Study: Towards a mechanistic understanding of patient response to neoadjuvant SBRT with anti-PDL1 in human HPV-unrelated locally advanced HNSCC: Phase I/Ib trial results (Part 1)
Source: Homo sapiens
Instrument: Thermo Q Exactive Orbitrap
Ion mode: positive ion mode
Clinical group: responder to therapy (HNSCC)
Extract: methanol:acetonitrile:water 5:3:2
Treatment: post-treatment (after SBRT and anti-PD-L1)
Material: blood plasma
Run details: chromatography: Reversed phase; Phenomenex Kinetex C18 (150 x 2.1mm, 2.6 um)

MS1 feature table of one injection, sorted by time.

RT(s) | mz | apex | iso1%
189 | 227.154 | 1.7e4 | -
189 | 374.098 | 1.6e4 | -
189 | 108.081 | 2.0e4 | -
189 | 254.248 | 1.8e4 | -
189 | 168.065 | 1.3e4 | -
189 | 268.263 | 1.3e4 | -
189 | 155.056 | 1.1e4 | -
189 | 366.373 | 3.7e4 | -
189 | 123.043 | 2.0e4 | -
189 | 142.134 | 1.6e4 | -
190 | 112.063 | 1.8e5 | -
190 | 113.060 | 4.4e4 | -
190 | 86.037 | 2.8e4 | -
190 | 127.062 | 1.9e4 | -
190 | 109.051 | 1.8e4 | -
190 | 269.211 | 1.7e4 | -
190 | 71.025 | 1.7e4 | -
190 | 221.103 | 1.4e4 | -
190 | 161.078 | 2.3e4 | -
190 | 76.059 | 2.0e4 | -
190 | 240.232 | 1.6e4 | -
190 | 239.104 | 1.5e4 | -
190 | 170.081 | 1.5e4 | -
190 | 150.077 | 1.5e4 | -
190 | 89.035 | 1.5e4 | -
190 | 212.093 | 1.4e4 | -
190 | 170.096 | 1.2e4 | -
190 | 217.096 | 1.1e4 | -
190 | 732.553 | 2.3e4 | -
190 | 445.368 | 1.5e4 | -
190 | 228.232 | 1.4e4 | -
191 | 429.372 | 2.5e4 | -
191 | 431.384 | 2.4e4 | -
191 | 281.247 | 1.4e4 | -
191 | 155.129 | 7.0e4 | -
191 | 139.123 | 4.7e4 | -
191 | 113.091 | 2.7e4 | -
191 | 121.975 | 1.6e4 | -
192 | 108.045 | 2.0e4 | -
192 | 114.030 | 1.3e4 | -
192 | 112.064 | 1.7e5 | -
192 | 142.050 | 1.7e4 | -
193 | 97.053 | 3.6e4 | -
193 | 124.059 | 2.4e4 | -
193 | 429.089 | 1.4e4 | -
193 | 89.507 | 2.1e4 | -
193 | 166.080 | 1.8e4 | -
193 | 131.053 | 1.6e4 | -
193 | 109.102 | 1.2e4 | -
193 | 411.265 | 8.4e4 | 25
193 | 489.310 | 4.7e4 | -
193 | 512.386 | 3.3e4 | -
193 | 248.059 | 1.2e4 | -
194 | 430.380 | 8.0e4 | -
194 | 484.355 | 6.4e4 | 32
194 | 112.064 | 1.8e5 | -
194 | 138.055 | 2.1e4 | -
194 | 158.154 | 1.7e4 | -
194 | 201.101 | 1.7e4 | -
194 | 236.114 | 1.6e4 | -
194 | 119.046 | 2.1e4 | -
194 | 522.355 | 1.9e4 | -
194 | 223.988 | 1.5e4 | -
194 | 227.154 | 1.5e4 | -
195 | 113.060 | 4.8e4 | -
195 | 97.053 | 4.3e4 | -
195 | 175.094 | 1.4e4 | -
195 | 137.107 | 1.2e4 | -
195 | 85.048 | 2.1e4 | -
195 | 205.096 | 1.8e4 | -
196 | 445.367 | 1.8e4 | -
196 | 269.211 | 1.7e4 | -
196 | 208.083 | 1.6e4 | -
196 | 782.568 | 2.7e5 | 47
196 | 774.599 | 4.8e4 | -
196 | 86.037 | 3.0e4 | -
196 | 164.095 | 2.4e4 | -
196 | 108.045 | 2.3e4 | -
196 | 181.085 | 1.7e4 | -
196 | 109.102 | 1.6e4 | -
196 | 105.043 | 2.2e5 | -
196 | 224.063 | 5.4e4 | -
196 | 147.079 | 3.3e4 | -
196 | 108.081 | 3.1e4 | -
196 | 254.248 | 2.7e4 | -
196 | 628.194 | 2.4e4 | -
196 | 732.552 | 2.1e4 | -
196 | 464.131 | 2.0e4 | -
196 | 749.587 | 1.9e4 | -
196 | 215.128 | 1.6e4 | -
197 | 113.060 | 4.5e4 | -
197 | 264.090 | 2.7e4 | -
197 | 85.053 | 2.2e4 | -
197 | 199.180 | 2.0e4 | -
197 | 84.069 | 1.7e4 | -
197 | 164.093 | 4.0e4 | -
197 | 234.098 | 3.9e4 | -
197 | 110.522 | 2.8e4 | -
197 | 735.571 | 2.8e4 | -
197 | 595.156 | 2.7e4 | -
197 | 169.108 | 2.6e4 | -
197 | 191.129 | 2.5e4 | -
197 | 240.232 | 2.5e4 | -
197 | 231.135 | 2.5e4 | -
197 | 122.097 | 2.4e4 | -
197 | 166.134 | 2.1e4 | -
197 | 212.093 | 2.1e4 | -
197 | 198.077 | 2.1e4 | -
197 | 173.079 | 2.0e4 | -
197 | 155.056 | 1.9e4 | -
197 | 374.098 | 1.9e4 | -
198 | 80.949 | 1.3e5 | -
198 | 71.025 | 1.8e4 | -
198 | 796.580 | 2.1e4 | -
198 | 115.076 | 1.9e4 | -
198 | 152.101 | 1.6e4 | -
198 | 522.355 | 1.5e4 | -
198 | 89.508 | 1.9e4 | -
199 | 175.061 | 3.3e4 | -
199 | 86.037 | 3.2e4 | -
199 | 123.069 | 2.0e4 | -
199 | 164.105 | 2.0e4 | -
199 | 134.045 | 1.8e4 | -
199 | 127.123 | 1.7e4 | -
199 | 125.047 | 1.6e4 | -
199 | 182.985 | 3.0e5 | -
199 | 141.079 | 1.1e5 | -
199 | 162.090 | 1.1e5 | -
199 | 180.090 | 7.1e4 | -
199 | 463.130 | 6.4e4 | -
199 | 122.059 | 5.9e4 | -
199 | 97.053 | 5.3e4 | -
199 | 178.991 | 5.2e4 | -
199 | 147.079 | 4.7e4 | -
199 | 176.082 | 2.8e4 | -
199 | 201.096 | 2.7e4 | -
199 | 322.077 | 2.3e4 | -
199 | 185.941 | 7.7e4 | -
199 | 114.079 | 2.1e4 | -
200 | 82.946 | 4.0e4 | -
200 | 151.087 | 2.7e4 | -
200 | 215.128 | 1.8e4 | -
200 | 136.070 | 1.8e4 | -
200 | 138.079 | 1.4e4 | -
200 | 132.066 | 1.7e4 | -
201 | 80.038 | 7.1e4 | -
201 | 82.042 | 5.5e4 | -
201 | 180.124 | 2.6e4 | -
201 | 222.098 | 2.5e4 | -
201 | 84.069 | 2.4e4 | -
201 | 135.092 | 2.0e4 | -
201 | 114.030 | 1.9e4 | -
201 | 217.120 | 1.8e4 | -
201 | 82.053 | 2.4e5 | -
201 | 112.063 | 2.4e5 | -
201 | 118.050 | 2.2e5 | -
201 | 85.068 | 3.3e4 | -
201 | 257.114 | 3.0e4 | -
201 | 153.066 | 2.7e4 | -
201 | 259.130 | 2.6e4 | -
201 | 236.114 | 2.3e4 | -
201 | 123.069 | 2.2e4 | -
201 | 97.072 | 2.0e4 | -
201 | 127.062 | 1.9e4 | -
201 | 70.049 | 1.9e4 | -
201 | 151.070 | 1.8e4 | -
201 | 99.045 | 1.7e4 | -
201 | 142.050 | 1.7e4 | -
201 | 164.057 | 1.7e4 | -
201 | 74.024 | 1.6e4 | -
201 | 126.055 | 7.0e4 | -
201 | 127.039 | 5.9e4 | -
201 | 140.058 | 5.1e4 | -
201 | 122.084 | 3.7e4 | -
201 | 138.055 | 2.8e4 | -
201 | 129.055 | 1.9e4 | -
202 | 176.106 | 1.9e5 | -
202 | 391.284 | 2.2e4 | -
202 | 537.149 | 3.2e4 | -
202 | 124.059 | 3.1e4 | -
202 | 611.167 | 2.7e4 | -
202 | 146.059 | 2.6e4 | -
202 | 85.048 | 2.4e4 | -
202 | 208.957 | 2.2e4 | -
202 | 160.080 | 2.1e4 | -
202 | 253.216 | 1.8e4 | -
202 | 84.032 | 1.2e5 | -
203 | 143.930 | 1.2e5 | -
203 | 88.040 | 8.5e4 | -
203 | 198.087 | 8.1e4 | -
203 | 158.092 | 5.7e4 | -
203 | 116.058 | 5.0e4 | -
203 | 167.930 | 3.9e4 | -
203 | 116.046 | 3.8e4 | -
203 | 202.072 | 3.4e4 | -
203 | 595.135 | 3.2e4 | -
203 | 269.211 | 2.8e4 | -
203 | 217.096 | 2.8e4 | -
203 | 271.227 | 2.7e4 | -
203 | 119.047 | 2.3e4 | -
203 | 159.113 | 2.2e4 | -
203 | 241.074 | 2.2e4 | -
203 | 87.045 | 2.2e4 | -
203 | 118.040 | 2.0e4 | -
203 | 205.096 | 1.8e4 | -
203 | 177.109 | 1.7e4 | -
203 | 122.048 | 1.6e4 | -
203 | 181.108 | 8.5e4 | -
203 | 180.100 | 8.3e4 | -
203 | 172.072 | 7.5e4 | -
203 | 157.061 | 7.1e4 | -
203 | 145.061 | 7.0e4 | -
203 | 130.061 | 5.9e4 | -
203 | 142.086 | 4.1e4 | -
203 | 169.072 | 4.0e4 | -
203 | 124.063 | 4.0e4 | -
203 | 179.056 | 3.9e4 | -
203 | 106.050 | 3.6e4 | -
203 | 86.072 | 3.4e4 | -
203 | 155.056 | 2.5e4 | -
203 | 150.077 | 2.4e4 | -
203 | 134.045 | 2.2e4 | -
203 | 130.098 | 2.2e4 | -
203 | 75.032 | 2.0e4 | -
203 | 158.154 | 1.9e4 | -
203 | 104.108 | 2.7e5 | -
203 | 165.113 | 1.9e5 | -
203 | 74.048 | 1.8e5 | -
203 | 156.040 | 9.1e4 | -
203 | 139.070 | 8.4e4 | -
203 | 139.098 | 6.3e4 | -
203 | 171.149 | 5.4e4 | -
203 | 178.097 | 3.0e4 | -
203 | 166.080 | 2.9e4 | -
203 | 297.242 | 2.7e4 | -
203 | 322.077 | 2.6e4 | -
203 | 464.131 | 2.4e4 | -
203 | 178.081 | 2.3e4 | -
203 | 116.054 | 1.7e4 | -
204 | 111.056 | 2.9e5 | -
204 | 115.087 | 1.4e5 | -
204 | 373.097 | 9.7e4 | -
204 | 268.104 | 9.5e4 | -
204 | 100.076 | 9.5e4 | -
204 | 178.109 | 8.9e4 | -
204 | 165.090 | 8.7e4 | -
204 | 139.061 | 8.1e4 | -
204 | 193.072 | 7.3e4 | -
204 | 144.065 | 5.5e4 | -
204 | 168.040 | 5.3e4 | -
204 | 109.064 | 5.3e4 | -
204 | 83.486 | 5.0e4 | -
204 | 283.263 | 4.6e4 | -
204 | 220.083 | 4.4e4 | -
204 | 255.232 | 3.7e4 | -
204 | 165.031 | 3.6e4 | -
204 | 83.037 | 3.5e4 | -
204 | 114.043 | 3.2e4 | -
204 | 184.957 | 3.1e4 | -
204 | 206.067 | 3.1e4 | -
204 | 257.114 | 3.0e4 | -
204 | 128.107 | 2.8e4 | -
204 | 521.136 | 2.8e4 | -
204 | 152.071 | 2.8e4 | -
204 | 256.263 | 2.5e4 | -
204 | 139.988 | 2.4e4 | -
204 | 243.135 | 2.3e4 | -
204 | 250.093 | 2.2e4 | -
204 | 170.096 | 1.9e4 | -
204 | 168.096 | 1.9e4 | -
204 | 135.092 | 1.9e4 | -
204 | 89.035 | 1.8e4 | -
204 | 155.093 | 5.6e4 | -
204 | 149.023 | 5.6e4 | -
204 | 97.053 | 5.0e4 | -
204 | 142.110 | 4.4e4 | -
204 | 171.076 | 3.5e4 | -
204 | 149.071 | 3.4e4 | -
204 | 203.093 | 3.3e4 | -
204 | 212.093 | 2.4e4 | -
204 | 239.133 | 1.9e4 | -
204 | 208.119 | 1.9e4 | -
205 | 98.097 | 2.1e4 | -
205 | 178.117 | 1.6e4 | -
205 | 113.060 | 4.8e4 | -
205 | 145.985 | 1.9e4 | -
206 | 86.037 | 3.6e4 | -
206 | 137.107 | 2.6e4 | -
206 | 310.310 | 3.9e4 | -
206 | 152.101 | 2.5e4 | -
206 | 239.104 | 2.4e4 | -
206 | 164.105 | 1.9e4 | -
206 | 225.060 | 4.1e4 | -
206 | 108.081 | 3.0e4 | -
206 | 298.082 | 2.3e4 | -
207 | 297.082 | 1.1e5 | -
207 | 136.074 | 6.7e4 | -
207 | 97.053 | 6.0e4 | -
207 | 149.045 | 4.9e4 | -
207 | 110.060 | 4.7e4 | -
207 | 209.103 | 3.6e4 | -
207 | 144.102 | 3.5e4 | -
207 | 299.258 | 2.8e4 | -
207 | 114.030 | 2.6e4 | -
207 | 154.086 | 2.5e4 | -
207 | 99.043 | 2.4e4 | -
207 | 118.040 | 2.0e4 | -
207 | 125.047 | 2.0e4 | -
207 | 208.957 | 1.8e4 | -
207 | 129.055 | 2.2e4 | -
207 | 595.155 | 2.1e4 | -
207 | 75.064 | 4.2e4 | -
208 | 219.107 | 3.0e4 | -
208 | 82.638 | 2.8e4 | -
208 | 169.108 | 3.2e4 | -
208 | 81.054 | 2.9e4 | -
208 | 356.070 | 2.1e4 | -
209 | 73.072 | 1.0e5 | -
209 | 124.040 | 7.0e4 | -
209 | 113.060 | 5.8e4 | -
209 | 118.069 | 3.5e4 | -
209 | 83.486 | 3.3e4 | -
209 | 108.045 | 2.7e4 | -
209 | 136.070 | 2.0e4 | -
209 | 139.074 | 2.8e5 | -
209 | 96.064 | 9.0e4 | -
209 | 759.572 | 6.0e4 | -
209 | 167.101 | 4.7e4 | -
209 | 86.037 | 4.3e4 | -
209 | 293.098 | 3.7e4 | -
209 | 116.107 | 3.2e4 | -
209 | 155.118 | 3.2e4 | -
209 | 164.095 | 2.9e4 | -
209 | 157.097 | 2.4e4 | -
209 | 71.025 | 1.9e4 | -
209 | 158.056 | 3.8e4 | -
209 | 121.040 | 2.2e4 | -
209 | 250.093 | 2.1e4 | -
209 | 73.066 | 1.9e4 | -
210 | 128.118 | 2.7e5 | -
210 | 153.113 | 2.5e5 | -
210 | 113.108 | 2.5e5 | -
210 | 70.066 | 2.5e5 | -
210 | 99.092 | 2.0e5 | -
210 | 72.082 | 1.3e5 | -
210 | 140.118 | 1.3e5 | -
210 | 155.129 | 1.0e5 | -
210 | 152.118 | 9.1e4 | -
210 | 114.103 | 7.6e4 | -
210 | 129.102 | 7.2e4 | -
210 | 153.077 | 6.8e4 | -
210 | 154.134 | 6.4e4 | -
210 | 170.092 | 6.1e4 | -
210 | 139.123 | 5.9e4 | -
210 | 103.087 | 5.6e4 | -
210 | 89.507 | 5.0e4 | -
210 | 164.118 | 4.4e4 | -
210 | 73.077 | 4.3e4 | -
210 | 100.087 | 3.7e4 | -
210 | 110.522 | 3.1e4 | -
210 | 211.119 | 2.8e4 | -
210 | 611.167 | 2.6e4 | -
210 | 135.055 | 2.5e4 | -
210 | 217.120 | 2.3e4 | -
210 | 76.059 | 1.7e4 | -
210 | 142.134 | 3.7e4 | -
210 | 554.175 | 2.9e4 | -
210 | 96.081 | 2.5e4 | -
210 | 102.068 | 2.4e4 | -
210 | 268.263 | 2.3e4 | -
210 | 595.156 | 2.2e4 | -
210 | 194.112 | 2.0e4 | -
210 | 227.154 | 2.6e4 | -
210 | 269.211 | 1.9e4 | -
211 | 125.108 | 1.3e5 | -
211 | 101.108 | 6.9e4 | -
211 | 206.140 | 3.3e4 | -
211 | 100.113 | 2.5e4 | -
211 | 75.101 | 2.2e4 | -
211 | 173.078 | 2.1e4 | -
211 | 298.082 | 2.0e4 | -
211 | 129.122 | 2.0e4 | -
211 | 186.087 | 3.8e4 | -
212 | 102.055 | 1.6e5 | -
212 | 92.035 | 1.6e5 | -
212 | 73.040 | 1.3e5 | -
212 | 103.051 | 8.5e4 | -
212 | 79.042 | 6.4e4 | -
212 | 667.175 | 4.9e4 | -
212 | 98.035 | 2.8e4 | -
212 | 85.053 | 2.4e4 | -
212 | 215.128 | 2.4e4 | -
212 | 70.049 | 2.4e4 | -
212 | 156.065 | 2.3e4 | -
212 | 136.070 | 2.1e4 | -
212 | 99.044 | 1.9e4 | -
212 | 128.058 | 8.9e4 | -
212 | 116.071 | 8.4e4 | -
212 | 336.326 | 6.9e4 | -
212 | 85.029 | 3.1e4 | -
